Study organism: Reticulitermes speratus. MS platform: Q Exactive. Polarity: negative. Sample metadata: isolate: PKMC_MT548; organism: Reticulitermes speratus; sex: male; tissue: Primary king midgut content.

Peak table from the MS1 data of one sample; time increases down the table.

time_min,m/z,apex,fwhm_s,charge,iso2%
24.80,366.8870,1.4e4,22,-,-
24.80,247.8900,1.4e4,23,-,-
24.80,301.9339,1.3e4,41,-,-
24.80,348.8697,1.3e4,42,-,-
24.80,232.9441,1.3e4,277,-,-
24.83,592.8362,2.2e4,65,-,-
24.83,507.7997,1.7e4,106,-,-
24.83,304.9582,1.3e4,46,-,-
24.85,582.4734,2.0e4,16,-,-
24.85,457.1198,1.5e4,21,-,-
24.85,490.2855,1.4e4,45,-,-
24.90,492.8047,1.7e4,64,-,-
24.93,434.8721,1.7e4,27,-,-
24.93,492.8558,1.4e4,60,-,-
24.93,416.8315,1.3e4,13,-,-
24.95,480.8526,1.6e4,16,-,-
24.98,527.3943,3.8e4,11,1,-
25.03,361.9706,1.4e4,128,-,-
25.03,384.8836,1.4e4,58,-,-
25.03,334.8645,1.3e4,24,-,-
25.06,307.9371,1.5e4,100,-,-
25.06,437.9894,1.5e4,26,-,-
25.06,443.8651,1.4e4,62,-,-
25.06,242.1759,1.4e4,51,-,-
25.09,327.2903,1.8e4,11,-,-
25.09,585.8200,1.6e4,35,-,-
25.12,514.8908,1.3e4,20,-,-
25.12,303.9390,1.3e4,25,-,-
25.15,428.8382,1.4e4,77,-,-
25.19,406.8473,1.5e4,99,-,-
25.19,368.0044,1.3e4,22,-,-
25.23,416.8315,1.4e4,17,-,-
25.26,400.8577,1.7e4,58,-,-
25.26,434.8712,1.5e4,10,-,-
25.26,468.8953,1.3e4,72,-,-
25.29,495.8446,1.3e4,7,-,-
25.31,500.8436,1.4e4,31,-,-
25.34,434.1644,1.7e4,51,-,-
25.34,421.8419,1.5e4,13,-,-
25.34,469.8656,1.4e4,39,-,-
25.38,411.8816,1.4e4,75,-,-
25.41,489.8281,2.2e4,67,-,-
25.41,660.7090,1.7e4,19,-,-
25.41,385.8949,1.4e4,46,-,-
25.41,286.8741,1.4e4,36,-,-
25.47,286.9698,3.8e4,397,-,-
25.47,505.8344,1.5e4,16,-,-
25.47,490.8085,1.3e4,48,-,-
25.50,487.8106,1.6e4,22,-,-
25.50,278.9023,1.4e4,53,-,-
25.50,308.9606,1.4e4,96,-,-
25.52,492.8056,1.4e4,12,-,-
25.55,564.8128,1.4e4,12,-,-
25.64,591.1188,2.9e4,13,-,-
25.64,494.4210,2.4e4,9,-,-
25.67,383.1889,2.6e4,13,-,-
25.67,431.1939,2.3e4,11,-,-
25.67,542.1785,2.2e4,8,-,-
25.67,545.2027,1.6e4,13,-,-
25.67,355.2855,1.5e4,13,-,-
25.71,470.1964,3.9e4,13,1,-
25.71,402.1630,2.2e4,11,-,-
25.71,554.1584,1.4e4,11,-,-
25.74,283.2641,3.5e4,11,-,-
25.74,538.1842,2.6e4,11,-,-
25.77,361.8894,3.8e4,76,1,-
25.77,339.1992,3.5e4,9,-,-
25.77,248.8999,2.5e4,61,-,-
25.77,305.9173,2.2e4,13,-,-
25.77,376.9226,2.1e4,57,-,-
25.77,374.8952,2.0e4,71,-,-
25.77,490.2859,2.0e4,42,-,-
25.77,244.9852,1.7e4,31,-,-
25.77,346.9242,1.6e4,71,-,-
25.77,340.9071,1.5e4,72,-,-
25.77,421.8829,1.5e4,19,-,-
25.77,421.8420,1.4e4,33,-,-
25.77,395.8643,1.3e4,58,-,-
25.77,276.9951,1.3e4,15,-,-
25.77,368.0056,1.3e4,26,-,-
25.80,581.4892,1.8e4,7,-,-
25.86,350.8578,3.9e4,8,-,-
25.86,236.9294,3.7e4,13,-,-
25.86,660.7086,3.5e4,13,-,-
25.86,241.9461,3.3e4,8,-,-
25.86,227.8939,2.9e4,15,-,-
25.86,379.9357,2.8e4,76,-,-
25.86,557.8331,2.8e4,28,-,-
25.86,432.8200,2.6e4,17,-,-
25.86,529.8011,2.2e4,31,-,-
25.86,252.9163,2.2e4,20,-,-
25.86,264.0302,2.2e4,15,-,-
25.86,379.8646,2.0e4,17,-,-
25.86,261.8511,1.9e4,13,-,-
25.86,484.8339,1.8e4,13,-,-
25.86,434.8929,1.8e4,39,-,-
25.86,266.9684,1.7e4,24,-,-
25.86,231.8710,1.6e4,52,-,-
25.86,429.8762,1.6e4,87,-,-
25.86,277.8767,1.5e4,50,-,-
25.86,251.9823,1.5e4,26,-,-
25.86,348.8697,1.4e4,61,-,-
25.86,229.9369,1.3e4,35,-,-
25.86,519.8299,1.3e4,20,-,-
25.86,437.9894,1.3e4,126,-,-
25.86,237.9300,1.3e4,40,-,-
25.90,449.8458,3.0e4,195,-,-
25.90,377.9380,2.0e4,10,-,-
25.90,475.8113,1.9e4,26,-,-
25.93,508.7783,1.6e4,11,-,-
25.93,401.8820,1.3e4,83,-,-
25.96,392.8694,1.6e4,58,-,-
25.96,371.0039,1.6e4,24,-,-
25.98,550.7986,2.5e4,13,-,-
25.98,475.8489,1.5e4,136,-,-
25.98,508.2069,1.3e4,44,-,-
26.02,238.9315,1.5e4,89,-,-
26.05,607.2459,1.7e4,25,-,-
26.05,496.1569,1.3e4,68,-,-
26.14,400.8578,1.4e4,73,-,-
26.14,374.8458,1.3e4,109,-,-
26.17,306.9187,1.4e4,48,-,-
26.21,404.9180,1.3e4,60,-,-
26.26,488.8789,1.5e4,119,-,-
26.26,469.8670,1.3e4,40,-,-
26.30,270.9004,2.5e4,30,-,-
26.30,576.4247,1.7e4,8,-,-
26.32,443.8650,1.6e4,64,-,-
26.32,555.7981,1.3e4,21,-,-
26.35,453.8822,1.5e4,100,-,-
26.37,459.8745,1.7e4,23,-,-
26.43,614.8274,1.3e4,59,-,-
26.43,475.9860,1.3e4,42,-,-
26.49,660.7087,1.4e4,26,-,-
26.51,473.8367,1.5e4,34,-,-
26.54,518.8322,1.4e4,16,-,-
26.56,440.8882,3.8e4,400,-,-
26.56,421.8419,1.3e4,35,-,-
26.59,451.2913,1.3e4,30,-,-
26.67,491.2622,3.9e4,25,-,-
26.67,278.9025,2.6e4,8,-,-
26.67,488.8086,1.4e4,11,-,-
26.67,459.8050,1.4e4,29,-,-
26.67,520.2153,1.4e4,72,-,-
26.69,542.8219,1.5e4,47,-,-
26.69,506.9056,1.3e4,34,-,-
26.72,521.2142,2.2e4,29,-,-
26.72,295.0433,1.5e4,19,-,-
26.78,521.8095,2.4e4,36,-,-
26.82,697.4890,2.2e4,7,-,-
26.86,507.7996,1.4e4,29,-,-
26.86,346.8729,1.3e4,39,-,-
26.86,496.1573,1.3e4,31,-,-
26.89,489.8276,1.7e4,8,-,-
26.89,572.7894,1.5e4,51,-,-
26.92,505.8019,1.9e4,27,-,-
26.92,332.8610,1.5e4,36,-,-
26.92,414.8601,1.4e4,40,-,-
26.92,628.1856,1.4e4,18,-,-
26.97,409.8675,2.7e4,70,-,-
26.97,599.2320,2.1e4,20,-,-
26.97,434.8717,1.7e4,45,-,-
26.99,597.2558,3.0e4,20,-,-
26.99,613.2293,2.4e4,16,1,-
27.02,483.2630,2.2e4,20,-,-
27.02,519.2391,1.9e4,27,-,-
27.02,424.9107,1.3e4,112,-,-
27.05,657.2561,1.3e4,99,-,-
27.10,601.7944,1.5e4,29,-,-
27.10,508.2070,1.3e4,41,-,-
27.13,452.8492,1.6e4,40,-,-
27.13,492.8559,1.4e4,42,-,-
27.15,404.8472,3.4e4,7,-,-
27.15,375.8433,3.0e4,9,-,-
27.15,443.8307,3.0e4,16,-,-
27.15,338.8582,2.9e4,17,-,-
27.15,278.9023,2.6e4,17,-,-
27.15,310.8574,2.0e4,19,-,-
27.15,450.8452,1.8e4,11,-,-
27.15,474.8351,1.8e4,210,-,-
27.15,406.8474,1.6e4,11,-,-
27.15,459.8049,1.3e4,17,-,-
27.15,446.8330,1.3e4,34,-,-
27.19,393.8933,2.2e4,171,-,-
27.22,609.5209,2.3e4,11,-,-
27.25,445.8325,1.5e4,32,-,-
27.31,425.8411,1.8e4,18,-,-
27.33,492.8051,1.7e4,72,-,-
27.33,414.9119,1.6e4,32,-,-
27.33,601.7946,1.6e4,19,-,-
27.33,511.8186,1.5e4,26,-,-
27.33,278.9873,1.4e4,71,-,-
27.36,532.9238,1.3e4,15,-,-
27.38,495.8442,1.6e4,32,-,-
27.38,384.9348,1.5e4,124,-,-
27.38,434.8928,1.4e4,33,-,-
27.43,335.8618,3.0e4,10,-,-
27.43,703.2620,2.1e4,52,-,-
27.43,454.8923,1.4e4,38,-,-
27.46,411.3840,1.4e4,9,-,-
